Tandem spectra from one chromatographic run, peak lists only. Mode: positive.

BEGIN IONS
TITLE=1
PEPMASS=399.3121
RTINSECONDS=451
399.3096 100
296.3448 7
291.2311 6
286.3303 7
271.2017 6
200.1236 7
145.1021 11
131.0859 7
121.0618 7
91.0521 6
END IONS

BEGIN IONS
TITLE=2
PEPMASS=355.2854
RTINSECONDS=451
355.2817 100
290.1452 31
173.0653 29
168.0540 33
151.0770 33
145.1021 29
137.1140 32
136.1137 48
109.1010 40
95.0919 44
END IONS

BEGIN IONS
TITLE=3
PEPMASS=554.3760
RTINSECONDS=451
554.3697 100
552.3488 11
551.3457 17
389.2491 10
302.2130 10
290.2073 24
269.0964 11
130.1216 9
106.0649 17
104.1074 9
END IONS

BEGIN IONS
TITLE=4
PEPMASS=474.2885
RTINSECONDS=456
474.2838 100
471.3005 43
393.3140 42
367.1950 65
302.1341 91
238.1397 52
235.1324 50
225.0744 42
121.0640 35
104.1054 36
END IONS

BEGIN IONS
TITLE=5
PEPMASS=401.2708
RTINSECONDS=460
399.3067 100
343.1751 22
285.1560 18
256.1682 18
192.9584 22
177.9219 24
173.0627 19
143.0047 18
133.0979 18
120.9304 19
END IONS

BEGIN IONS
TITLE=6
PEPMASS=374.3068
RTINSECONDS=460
330.2871 58
233.0464 65
195.1155 67
193.0553 62
185.0918 57
183.0988 91
181.1033 56
131.0828 67
111.0825 57
98.9754 100
END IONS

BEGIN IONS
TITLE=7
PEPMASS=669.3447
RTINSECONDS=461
669.3450 66
651.3259 39
611.3097 35
609.3123 28
592.3197 23
547.3088 22
389.2491 34
388.2467 100
357.2455 30
341.1740 20
END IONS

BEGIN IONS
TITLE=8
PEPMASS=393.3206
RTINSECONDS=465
391.2454 16
347.1711 10
263.1817 14
262.1777 100
232.1326 10
229.0819 9
201.0650 10
164.1104 13
150.0853 14
149.0186 12
END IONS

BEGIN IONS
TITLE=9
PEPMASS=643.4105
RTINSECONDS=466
438.1931 36
374.2994 38
361.2788 37
341.1753 100
327.1994 34
307.2321 40
279.1250 51
234.0804 37
216.0843 36
115.0867 40
END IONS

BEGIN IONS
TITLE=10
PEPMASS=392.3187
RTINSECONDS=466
333.1924 9
276.1953 14
267.1609 10
264.1791 9
263.1783 21
262.1779 100
171.1176 11
149.0226 16
144.1016 10
138.0829 8
END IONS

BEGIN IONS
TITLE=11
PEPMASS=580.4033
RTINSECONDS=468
580.3948 29
519.2858 12
425.1432 11
389.1955 11
254.0792 12
211.0976 14
174.1133 100
156.1005 17
143.1095 12
108.9884 11
END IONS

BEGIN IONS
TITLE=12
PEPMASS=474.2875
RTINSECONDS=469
474.2841 91
415.2605 29
414.2654 36
362.1586 43
302.1366 50
280.1503 34
238.1409 60
202.1229 100
174.1279 31
149.0995 23
END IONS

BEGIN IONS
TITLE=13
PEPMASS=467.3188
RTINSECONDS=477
467.3180 23
368.2811 26
353.2581 25
227.1382 25
223.1335 21
197.0720 22
170.1245 21
165.0901 40
140.9963 100
98.9842 36
END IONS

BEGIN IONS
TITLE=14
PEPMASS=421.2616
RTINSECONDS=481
421.2560 100
419.2688 31
361.2333 22
310.1348 18
309.1311 37
171.1372 26
154.0565 26
153.0550 96
147.1156 20
120.8823 17
END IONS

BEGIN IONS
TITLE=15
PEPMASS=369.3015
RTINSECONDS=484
369.3003 100
343.1933 32
327.2158 23
283.0899 23
259.1589 23
254.1687 24
253.0594 23
184.0077 25
167.1421 26
123.1169 28
END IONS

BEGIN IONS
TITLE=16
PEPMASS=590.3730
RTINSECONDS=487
590.3689 100
534.3369 17
533.3029 15
530.3388 25
478.2337 15
277.1940 19
235.1463 14
234.1476 14
223.0965 29
208.1450 13
END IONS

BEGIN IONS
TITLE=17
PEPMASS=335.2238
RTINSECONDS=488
242.1111 28
235.1291 34
225.1387 30
224.1324 100
209.1772 33
168.0280 52
147.0143 34
128.1033 31
109.1034 47
105.0517 30
END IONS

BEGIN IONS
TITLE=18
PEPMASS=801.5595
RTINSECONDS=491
423.2689 9
422.2569 24
421.2564 100
418.2894 6
405.2746 5
404.3232 6
404.3093 6
403.3162 11
403.2817 18
371.2502 5
END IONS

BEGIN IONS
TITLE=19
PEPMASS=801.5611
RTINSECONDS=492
425.2610 3
423.2686 7
422.2600 19
421.2560 100
419.2996 5
418.2927 8
407.2819 4
405.2885 4
404.2855 5
403.2827 25
END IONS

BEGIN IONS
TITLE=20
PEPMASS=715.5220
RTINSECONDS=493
421.2533 8
405.2903 9
404.2843 43
403.2824 100
386.2804 8
385.2688 17
372.2611 10
371.2551 12
336.2184 7
335.2202 19
END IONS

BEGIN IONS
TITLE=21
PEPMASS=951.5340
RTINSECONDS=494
568.1705 18
555.2896 16
554.2662 48
553.2534 100
538.4055 14
422.2562 14
421.2537 36
418.2925 15
341.0178 16
288.9250 14
END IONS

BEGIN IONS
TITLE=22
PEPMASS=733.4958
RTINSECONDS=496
731.4534 12
422.2605 17
421.2536 100
419.2816 14
418.2923 65
335.2180 10
245.1711 7
231.1208 8
184.0770 15
157.0824 7
END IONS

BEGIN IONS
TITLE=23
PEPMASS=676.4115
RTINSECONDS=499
674.3813 54
673.5450 76
530.4791 57
521.4096 60
351.2218 85
326.1686 62
325.2024 99
184.0693 100
177.1182 52
130.0659 62
END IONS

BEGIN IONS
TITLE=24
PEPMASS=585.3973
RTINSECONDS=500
585.3887 62
583.3813 32
528.3264 25
423.2613 25
422.2607 44
421.2552 100
397.2385 24
343.2194 20
205.1678 22
191.1435 23
END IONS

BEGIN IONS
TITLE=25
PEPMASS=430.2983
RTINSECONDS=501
430.2950 100
345.2148 17
319.1681 12
318.1663 57
255.2452 12
233.1770 14
170.0543 11
169.0540 11
121.9657 14
112.9995 12
END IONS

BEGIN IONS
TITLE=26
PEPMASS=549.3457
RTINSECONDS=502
549.3405 100
489.3155 35
437.2139 27
392.2458 21
378.2259 17
377.1902 18
332.2230 17
322.1638 18
276.1596 31
235.1378 16
END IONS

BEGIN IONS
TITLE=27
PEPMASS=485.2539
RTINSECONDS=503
371.2126 57
348.1516 100
347.1450 85
321.0527 54
315.1612 80
313.1482 76
254.1348 80
236.1294 85
208.1308 63
190.1232 56
END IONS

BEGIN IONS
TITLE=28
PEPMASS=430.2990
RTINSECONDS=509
430.2932 100
374.2245 4
320.1638 5
319.1693 14
318.1682 59
311.3030 4
262.1097 5
258.0959 4
195.0611 6
149.0582 4
END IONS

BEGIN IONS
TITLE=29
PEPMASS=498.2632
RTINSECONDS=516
496.5453 42
496.3231 44
496.2911 100
479.4081 41
433.2248 38
361.6606 33
361.1638 82
349.1373 41
341.1758 69
191.1464 32
END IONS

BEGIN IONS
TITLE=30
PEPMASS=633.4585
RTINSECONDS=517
631.4691 51
615.4284 49
575.3522 99
554.4102 49
331.2251 100
317.2128 48
293.1295 61
267.2070 57
267.1233 69
187.1463 57
END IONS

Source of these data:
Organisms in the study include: Acropora, Porites
Instrument: maXis
Sample: method: maXis qTOF positive mode; material: coral or algae tissue disc; extract: 70% methanol; setting: Starbuck island; transect sample: A
Study: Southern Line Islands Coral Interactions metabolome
